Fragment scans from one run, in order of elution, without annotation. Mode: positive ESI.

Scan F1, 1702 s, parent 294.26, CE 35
249.07 100
250.09 11

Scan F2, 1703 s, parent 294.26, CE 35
249.05 100
250.13 10

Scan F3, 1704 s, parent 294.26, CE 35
173.00 3
249.01 100
250.01 9

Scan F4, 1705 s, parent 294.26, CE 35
249.05 100
250.04 10

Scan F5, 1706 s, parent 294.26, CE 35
249.01 100
250.12 9

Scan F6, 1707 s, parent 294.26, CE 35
249.03 100
250.09 10

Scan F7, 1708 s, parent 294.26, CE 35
249.01 100
249.99 11

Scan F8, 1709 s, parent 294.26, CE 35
173.05 3
249.04 100
250.02 8

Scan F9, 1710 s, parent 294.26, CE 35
249.04 100
250.10 9

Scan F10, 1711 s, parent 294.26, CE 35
249.06 100
250.04 10

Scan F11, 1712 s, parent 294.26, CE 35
249.06 100
250.15 10

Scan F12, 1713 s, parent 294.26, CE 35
249.05 100
250.13 10

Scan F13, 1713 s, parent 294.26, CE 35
249.04 100
250.06 10

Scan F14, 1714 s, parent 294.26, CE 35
249.07 100
250.14 9

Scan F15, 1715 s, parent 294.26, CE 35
249.04 100
250.09 10

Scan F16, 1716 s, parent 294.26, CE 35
249.03 100
250.12 9

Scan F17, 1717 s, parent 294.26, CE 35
249.08 100
250.15 9

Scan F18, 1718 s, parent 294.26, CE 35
249.03 100
250.16 11

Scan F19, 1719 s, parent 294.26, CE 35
249.03 100
250.04 11

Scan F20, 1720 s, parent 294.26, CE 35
249.09 100
250.14 10

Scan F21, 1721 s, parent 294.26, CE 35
249.09 100
250.08 10

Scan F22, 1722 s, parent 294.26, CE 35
249.01 100
249.98 10

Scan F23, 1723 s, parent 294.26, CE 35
249.07 100
250.12 11

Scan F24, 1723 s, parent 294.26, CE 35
249.10 100
250.08 12

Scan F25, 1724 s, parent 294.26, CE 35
249.03 100
250.12 10

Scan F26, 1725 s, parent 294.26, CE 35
248.99 100
250.13 12

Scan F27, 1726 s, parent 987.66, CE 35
744.88 73
745.59 48
801.82 80
805.69 33
917.49 39
926.34 47
942.01 38
948.14 32
953.06 31
958.87 53
960.94 40
964.31 38
965.78 65
966.85 55
967.60 42
968.78 100
969.74 100
970.62 46

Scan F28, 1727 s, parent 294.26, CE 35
249.01 100
250.11 10

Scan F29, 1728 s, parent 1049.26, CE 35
801.70 22
954.42 16
958.88 16
966.97 17
969.97 13
992.55 23
993.48 15
998.72 42
1001.28 100
1002.12 18
1004.15 22
1010.41 31
1017.55 20
1020.25 15
1020.89 24
1021.73 15
1022.84 16
1029.23 14

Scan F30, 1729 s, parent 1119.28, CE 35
966.62 22
992.57 29
1033.18 22
1034.27 22
1054.67 34
1059.27 25
1066.36 24
1074.52 28
1075.78 52
1076.73 47
1085.52 40
1088.78 30
1089.51 35
1095.29 20
1098.35 36
1100.58 100
1101.67 40
1103.93 38

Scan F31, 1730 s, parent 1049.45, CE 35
802.35 34
913.21 35
969.03 40
992.62 61
995.59 79
1000.57 66
1001.45 80
1004.71 46
1007.67 33
1010.70 90
1011.92 43
1018.30 39
1022.57 100
1023.60 54
1030.20 39
1031.88 60
1032.66 75
1034.17 63

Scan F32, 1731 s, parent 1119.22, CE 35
1001.51 43
1010.25 22
1035.98 67
1055.04 30
1066.65 22
1073.10 28
1074.52 53
1075.86 54
1076.48 37
1077.34 24
1085.05 24
1087.30 27
1089.20 22
1098.29 29
1100.32 100
1101.09 88
1102.17 36
1103.96 27

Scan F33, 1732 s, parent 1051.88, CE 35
745.31 48
960.61 60
961.40 69
978.82 47
992.13 63
1000.01 81
1001.52 81
1003.29 71
1004.24 78
1010.09 84
1013.99 73
1018.16 79
1020.48 56
1022.62 100
1023.76 48
1032.81 49
1034.78 61
1035.67 66

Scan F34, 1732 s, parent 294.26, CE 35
249.07 100
250.17 10

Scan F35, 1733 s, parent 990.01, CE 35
751.94 30
802.06 41
894.82 40
922.05 37
922.95 36
925.00 35
944.59 36
946.12 34
958.12 38
961.22 35
963.28 47
964.34 39
967.22 39
968.44 60
969.45 100
970.24 71
972.08 54
972.94 35

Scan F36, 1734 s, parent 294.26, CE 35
249.05 100
250.07 9

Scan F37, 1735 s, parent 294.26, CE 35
249.06 100
250.07 10

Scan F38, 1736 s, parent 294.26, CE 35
249.07 100
250.05 9

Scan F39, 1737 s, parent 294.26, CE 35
249.01 100
249.98 10

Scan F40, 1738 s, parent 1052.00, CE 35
961.37 41
969.59 63
988.84 42
992.53 78
996.11 51
999.35 50
1000.88 72
1001.50 55
1002.26 54
1003.37 86
1004.19 100
1016.26 38
1018.04 53
1022.15 47
1029.60 44
1030.49 43
1034.83 81
1035.50 47

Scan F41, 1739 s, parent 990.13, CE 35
808.55 37
853.46 35
875.10 57
929.85 40
938.18 51
939.44 35
945.55 50
958.97 46
960.35 42
961.64 36
966.32 64
967.45 79
968.88 95
969.63 100
971.49 76
972.36 57
973.39 41
974.18 36

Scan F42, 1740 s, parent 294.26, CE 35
249.07 100
250.05 10

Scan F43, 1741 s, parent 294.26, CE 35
249.08 100
250.13 11

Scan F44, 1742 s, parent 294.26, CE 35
249.02 100
250.05 10

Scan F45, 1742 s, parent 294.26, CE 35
249.00 100
250.12 11

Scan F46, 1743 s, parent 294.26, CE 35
249.09 100
250.06 11

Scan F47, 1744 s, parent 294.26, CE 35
249.06 100
250.19 9

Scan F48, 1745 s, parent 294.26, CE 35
249.00 100
250.03 9

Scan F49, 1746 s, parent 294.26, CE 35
249.02 100
250.11 11

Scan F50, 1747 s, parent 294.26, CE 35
249.01 100
250.11 11

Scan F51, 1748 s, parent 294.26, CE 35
249.07 100
250.15 11

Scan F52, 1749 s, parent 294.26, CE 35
249.07 100
250.08 11

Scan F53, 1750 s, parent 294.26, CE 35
249.01 100
250.12 9

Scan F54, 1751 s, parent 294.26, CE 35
249.02 100
250.09 11

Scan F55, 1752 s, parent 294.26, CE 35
249.00 100
249.98 11

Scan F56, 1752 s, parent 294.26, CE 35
249.07 100
250.12 11

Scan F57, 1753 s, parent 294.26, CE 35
249.06 100
250.05 10

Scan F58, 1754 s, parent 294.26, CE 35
249.05 100
250.14 8

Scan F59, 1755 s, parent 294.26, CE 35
249.04 100
250.15 10

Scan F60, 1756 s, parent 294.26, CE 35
249.06 100
250.07 11

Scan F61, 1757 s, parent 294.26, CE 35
249.03 100
250.00 10

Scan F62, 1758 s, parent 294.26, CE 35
249.07 100
250.07 10

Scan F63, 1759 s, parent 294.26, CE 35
249.06 100
250.06 9

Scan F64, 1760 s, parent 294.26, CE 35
249.03 100
250.07 11

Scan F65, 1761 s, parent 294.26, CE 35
249.07 100
250.12 12

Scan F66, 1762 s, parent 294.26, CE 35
249.06 100
250.15 9

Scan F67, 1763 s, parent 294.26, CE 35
249.04 100
250.14 9

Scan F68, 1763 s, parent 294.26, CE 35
249.10 100
250.07 11

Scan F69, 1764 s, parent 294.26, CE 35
249.04 100
250.13 10

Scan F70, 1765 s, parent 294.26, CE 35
248.99 100
250.10 8

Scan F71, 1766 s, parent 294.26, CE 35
249.10 100
250.05 9

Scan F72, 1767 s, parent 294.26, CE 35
249.05 100
250.17 10

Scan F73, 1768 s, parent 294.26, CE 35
249.03 100
250.01 10

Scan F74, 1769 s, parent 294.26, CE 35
249.03 100
250.15 10

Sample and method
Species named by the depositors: Arabidopsis thaliana
Acquired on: LTQ-FT (Thermo Fisher Scientific)
Sample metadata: tissue: culture cell; organism: Arabidopsis thaliana; ecotype: T87
Title: Arabidopsis thaliana T87 culture cell metabolite analysis
